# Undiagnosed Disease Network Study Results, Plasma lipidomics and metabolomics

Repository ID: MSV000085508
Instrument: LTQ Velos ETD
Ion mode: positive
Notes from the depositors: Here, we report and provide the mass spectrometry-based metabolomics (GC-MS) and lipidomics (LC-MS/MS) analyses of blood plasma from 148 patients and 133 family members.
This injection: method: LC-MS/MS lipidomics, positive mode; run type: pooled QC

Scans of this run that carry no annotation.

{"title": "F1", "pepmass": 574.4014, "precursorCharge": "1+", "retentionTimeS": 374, "msms": [[108.9130, 48], [132.0322, 53], [188.8126, 49], [239.0939, 50], [348.9944, 48], [375.1714, 1000], [377.2012, 87], [431.2347, 780], [435.7487, 54], [441.2578, 60], [458.2842, 53], [480.3825, 47], [487.2957, 216], [502.8674, 54], [510.9269, 51], [524.9807, 47], [526.0071, 52], [545.3529, 51]]}

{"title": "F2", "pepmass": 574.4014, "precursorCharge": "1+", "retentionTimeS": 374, "msms": [[431.1989, 315], [481.2266, 40], [487.2263, 1000], [490.2486, 38], [492.2398, 23], [514.1840, 33], [515.2241, 44], [516.3162, 117], [538.3804, 20], [542.4535, 23], [555.5089, 31], [556.2830, 119], [557.3745, 44]]}

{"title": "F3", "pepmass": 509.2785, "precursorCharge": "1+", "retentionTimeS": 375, "msms": [[179.2049, 9], [239.0693, 7], [279.2074, 17], [287.1800, 17], [321.2429, 8], [323.2178, 11], [339.2339, 55], [357.4057, 7], [374.6866, 8], [376.2998, 7], [391.0206, 9], [395.2348, 19], [405.1719, 8], [421.3457, 12], [422.2322, 9], [427.0797, 7], [431.1893, 17], [449.1465, 45], [450.1193, 14], [451.2820, 26], [453.1503, 314], [454.1231, 49], [462.7016, 8], [464.4674, 8], [465.4113, 23], [473.4307, 20], [474.3260, 7], [481.7910, 11], [490.6646, 24], [491.3927, 111], [492.3346, 32], [497.6565, 11], [509.2850, 1000]]}

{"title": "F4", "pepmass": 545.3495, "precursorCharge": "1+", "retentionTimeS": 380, "msms": [[104.1067, 57], [114.0208, 33], [163.0008, 27], [184.0733, 1000], [185.0769, 237], [190.2060, 34], [475.1640, 27], [477.9020, 31], [527.3299, 41], [545.3544, 49]]}

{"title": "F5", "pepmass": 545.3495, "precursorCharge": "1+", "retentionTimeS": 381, "msms": [[124.9917, 21], [184.0968, 715], [185.0144, 129], [215.0359, 27], [277.1298, 23], [321.2440, 26], [327.8898, 20], [405.4613, 22], [443.2267, 27], [460.0823, 67], [461.1573, 61], [463.0892, 61], [469.3694, 36], [472.1602, 40], [484.1969, 142], [485.3131, 110], [486.4297, 38], [487.2742, 198], [488.2013, 44], [499.2807, 38], [501.0213, 35], [507.2620, 35], [509.3380, 35], [513.4151, 44], [523.8558, 21], [526.6165, 86], [527.3021, 1000], [528.2510, 102]]}

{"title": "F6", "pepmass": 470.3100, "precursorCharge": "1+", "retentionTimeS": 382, "msms": [[104.1068, 415], [105.1102, 129], [184.0733, 1000], [185.0770, 400], [186.0778, 323], [190.0823, 22], [191.0890, 26], [286.2456, 25], [287.2493, 24], [385.1796, 24], [452.3031, 102], [470.3112, 231]]}

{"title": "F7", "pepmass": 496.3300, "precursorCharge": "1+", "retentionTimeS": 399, "msms": [[104.0918, 57], [105.0973, 32], [184.0725, 190], [185.0755, 81], [186.0866, 55], [476.3915, 42], [477.4134, 163], [478.3637, 1000], [479.3876, 35]]}

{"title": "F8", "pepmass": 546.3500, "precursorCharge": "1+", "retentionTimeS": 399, "msms": [[104.1068, 57], [133.0858, 46], [184.0732, 1000], [185.0769, 361], [186.0776, 223], [247.2054, 23], [291.2314, 40], [528.3364, 20], [546.3475, 25]]}

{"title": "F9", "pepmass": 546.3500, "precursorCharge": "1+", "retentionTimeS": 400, "msms": [[184.0535, 512], [185.0714, 204], [186.0740, 117], [403.2456, 23], [485.3000, 22], [527.4137, 184], [528.3916, 686], [529.3715, 1000]]}

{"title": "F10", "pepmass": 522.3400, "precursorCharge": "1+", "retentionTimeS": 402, "msms": [[104.1068, 34], [184.0733, 1000], [185.0770, 402], [186.0777, 280], [504.3364, 32], [522.3463, 26]]}

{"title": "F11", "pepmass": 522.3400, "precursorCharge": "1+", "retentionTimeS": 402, "msms": [[184.0782, 831], [185.0562, 352], [186.0589, 238], [502.3758, 38], [503.4237, 238], [504.3432, 1000]]}

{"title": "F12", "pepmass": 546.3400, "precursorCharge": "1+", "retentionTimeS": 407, "msms": [[104.1068, 424], [105.1101, 120], [124.9997, 30], [167.9800, 23], [184.0733, 1000], [185.0770, 379], [186.0777, 231], [528.3366, 74], [546.3465, 113]]}

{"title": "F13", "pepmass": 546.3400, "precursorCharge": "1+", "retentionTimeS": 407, "msms": [[184.0479, 348], [185.0409, 120], [186.0551, 41], [526.4823, 39], [527.3674, 1000], [528.3478, 838], [529.3540, 143]]}

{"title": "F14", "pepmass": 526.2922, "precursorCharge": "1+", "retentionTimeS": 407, "msms": [[180.9890, 54], [269.1778, 20], [311.2059, 25], [385.2381, 323], [467.1988, 46], [508.2451, 861], [526.2974, 1000]]}

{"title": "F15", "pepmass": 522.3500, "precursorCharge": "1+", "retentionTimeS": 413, "msms": [[104.1068, 396], [105.1101, 122], [124.9998, 21], [184.0734, 1000], [185.0770, 370], [186.0778, 231], [503.3319, 26], [504.3360, 89], [522.3459, 141]]}

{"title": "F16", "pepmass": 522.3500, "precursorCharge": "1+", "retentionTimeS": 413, "msms": [[184.0247, 235], [185.0216, 75], [503.3242, 1000], [504.2365, 293]]}

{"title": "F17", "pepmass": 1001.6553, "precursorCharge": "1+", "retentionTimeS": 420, "msms": [[104.1068, 583], [124.9997, 27], [184.0732, 1000], [258.1102, 28], [464.3130, 81], [482.3236, 496], [502.3286, 98], [520.3395, 499]]}

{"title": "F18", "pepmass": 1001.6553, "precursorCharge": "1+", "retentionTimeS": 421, "msms": [[464.2714, 111], [482.2650, 764], [496.2643, 57], [502.2704, 145], [520.2849, 1000], [534.4007, 66], [585.3422, 281], [623.3616, 377], [983.6714, 22]]}

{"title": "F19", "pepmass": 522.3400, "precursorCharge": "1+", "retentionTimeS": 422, "msms": [[104.1068, 465], [105.1101, 146], [184.0732, 1000], [185.0769, 367], [186.0777, 256], [339.2808, 22], [461.2037, 52], [504.3359, 116], [522.3455, 265]]}

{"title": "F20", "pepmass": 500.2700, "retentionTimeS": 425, "msms": [[145.9980, 20], [337.2738, 44], [439.2224, 137], [457.2326, 1000], [500.2755, 150]]}

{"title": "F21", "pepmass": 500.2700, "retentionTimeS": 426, "msms": [[439.1953, 1000], [457.1829, 930], [482.1907, 189]]}

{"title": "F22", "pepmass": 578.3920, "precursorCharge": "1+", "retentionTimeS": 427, "msms": [[147.1366, 39], [165.2020, 68], [239.2122, 22], [263.2129, 30], [265.2193, 54], [279.1891, 68], [280.1561, 22], [349.2488, 37], [355.1678, 78], [392.2738, 25], [401.4212, 22], [403.3189, 39], [404.4088, 26], [421.3134, 44], [436.3068, 22], [464.4644, 27], [517.1749, 40], [518.3909, 64], [519.3492, 21], [520.3158, 1000], [523.4327, 27], [524.4190, 24], [535.2944, 61], [536.2362, 32], [541.4315, 53], [542.5308, 65], [543.4662, 24], [545.4955, 25], [546.4479, 41], [547.5655, 28], [559.4652, 522], [560.4194, 540], [561.3668, 154], [578.3845, 255]]}

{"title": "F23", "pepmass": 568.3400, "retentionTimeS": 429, "msms": [[104.1068, 40], [146.9818, 734], [184.0733, 32], [363.2893, 309], [375.2493, 21], [385.2715, 155], [455.2168, 254], [456.2205, 61], [509.2637, 1000], [568.3398, 360]]}

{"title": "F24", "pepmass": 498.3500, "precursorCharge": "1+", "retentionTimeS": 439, "msms": [[104.1068, 36], [184.0733, 1000], [185.0770, 417], [186.0777, 324], [480.3354, 31], [498.3463, 27]]}

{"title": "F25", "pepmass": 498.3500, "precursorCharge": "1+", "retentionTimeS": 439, "msms": [[184.0396, 876], [185.0370, 373], [186.0265, 237], [478.4976, 55], [479.3340, 359], [480.3118, 1000]]}

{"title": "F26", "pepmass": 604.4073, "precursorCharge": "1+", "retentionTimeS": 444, "msms": [[91.0170, 38], [100.9668, 34], [104.1068, 91], [145.9980, 39], [146.9818, 396], [155.1239, 42], [160.8238, 43], [162.9517, 33], [165.0902, 42], [184.0737, 89], [213.2546, 48], [221.8021, 35], [314.2780, 123], [351.1227, 56], [419.4994, 35], [459.2451, 120], [460.2508, 1000], [497.4006, 39], [506.6891, 36], [519.3248, 690], [550.8584, 47], [556.6367, 36]]}

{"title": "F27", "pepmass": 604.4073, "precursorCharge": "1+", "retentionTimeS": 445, "msms": [[491.3427, 37], [492.3249, 68], [519.2546, 1000], [520.3950, 22], [545.0175, 63], [546.2881, 629], [568.5664, 23], [585.6899, 21], [586.4920, 123], [587.3851, 74]]}

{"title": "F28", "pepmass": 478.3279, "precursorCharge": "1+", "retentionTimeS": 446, "msms": [[337.2562, 141], [417.3541, 42], [418.4084, 35], [419.2556, 1000], [420.2545, 133], [441.4689, 71], [442.4055, 44], [459.4730, 130], [460.3014, 389], [461.2589, 21]]}

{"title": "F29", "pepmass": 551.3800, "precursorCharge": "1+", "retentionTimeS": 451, "msms": [[104.1069, 23], [146.9819, 961], [346.3335, 572], [368.3153, 57], [492.3077, 1000], [508.2515, 31], [551.3819, 202]]}

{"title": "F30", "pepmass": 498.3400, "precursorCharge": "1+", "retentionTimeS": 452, "msms": [[104.1068, 403], [105.1101, 127], [184.0732, 1000], [185.0769, 372], [186.0777, 242], [314.2757, 20], [479.3325, 27], [480.3355, 92], [498.3460, 228]]}

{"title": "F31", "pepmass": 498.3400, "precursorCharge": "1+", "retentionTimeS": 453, "msms": [[104.1324, 71], [105.1206, 28], [184.1260, 268], [185.1113, 91], [186.0722, 31], [478.3679, 25], [479.4081, 1000], [480.3728, 469]]}

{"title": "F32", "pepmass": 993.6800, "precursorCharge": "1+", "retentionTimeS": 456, "msms": [[104.1068, 625], [105.1101, 109], [124.9998, 27], [184.0733, 1000], [185.0770, 195], [186.0778, 68], [258.1101, 26], [478.3294, 83], [479.3326, 112], [480.3359, 72], [496.3399, 416], [497.3432, 596], [498.3460, 415]]}

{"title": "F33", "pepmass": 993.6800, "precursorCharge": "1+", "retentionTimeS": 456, "msms": [[478.3154, 131], [479.3056, 172], [480.3109, 102], [496.3454, 733], [497.3201, 1000], [498.3007, 642], [510.3198, 52], [511.3165, 70], [512.3502, 58], [599.4298, 194], [600.4316, 359], [601.3990, 324]]}

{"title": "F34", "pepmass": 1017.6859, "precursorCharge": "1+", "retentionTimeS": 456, "msms": [[104.1069, 157], [124.9998, 26], [184.0733, 1000], [478.3292, 46], [496.3400, 233], [522.3556, 50]]}

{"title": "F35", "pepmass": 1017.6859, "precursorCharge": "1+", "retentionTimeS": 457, "msms": [[478.2969, 163], [496.3168, 973], [504.3040, 107], [510.3259, 82], [522.3062, 1000], [536.3611, 60], [625.4384, 424], [679.3370, 67], [958.6110, 21]]}

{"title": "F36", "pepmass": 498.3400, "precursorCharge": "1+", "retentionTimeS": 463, "msms": [[104.1068, 456], [105.1101, 144], [184.0733, 1000], [185.0770, 413], [186.0777, 301], [315.2801, 27], [480.3348, 102], [498.3464, 164]]}

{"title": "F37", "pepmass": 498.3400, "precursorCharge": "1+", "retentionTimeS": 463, "msms": [[104.0534, 59], [105.0924, 25], [184.0158, 198], [185.0269, 97], [186.0367, 58], [478.3331, 44], [479.3399, 282], [480.3129, 1000]]}

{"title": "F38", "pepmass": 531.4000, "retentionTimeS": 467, "msms": [[104.1067, 500], [105.1100, 156], [184.0731, 1000], [185.0769, 380], [186.0776, 280], [513.3939, 181], [531.4041, 651]]}

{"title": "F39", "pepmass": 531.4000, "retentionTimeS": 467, "msms": [[184.0226, 244], [185.0284, 88], [186.0074, 55], [511.4702, 39], [512.3975, 404], [513.3547, 1000]]}

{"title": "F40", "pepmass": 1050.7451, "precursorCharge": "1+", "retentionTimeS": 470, "msms": [[104.1068, 567], [124.9997, 30], [184.0732, 1000], [258.1098, 33], [504.3448, 93], [511.3887, 95], [522.3552, 493], [529.3990, 492]]}
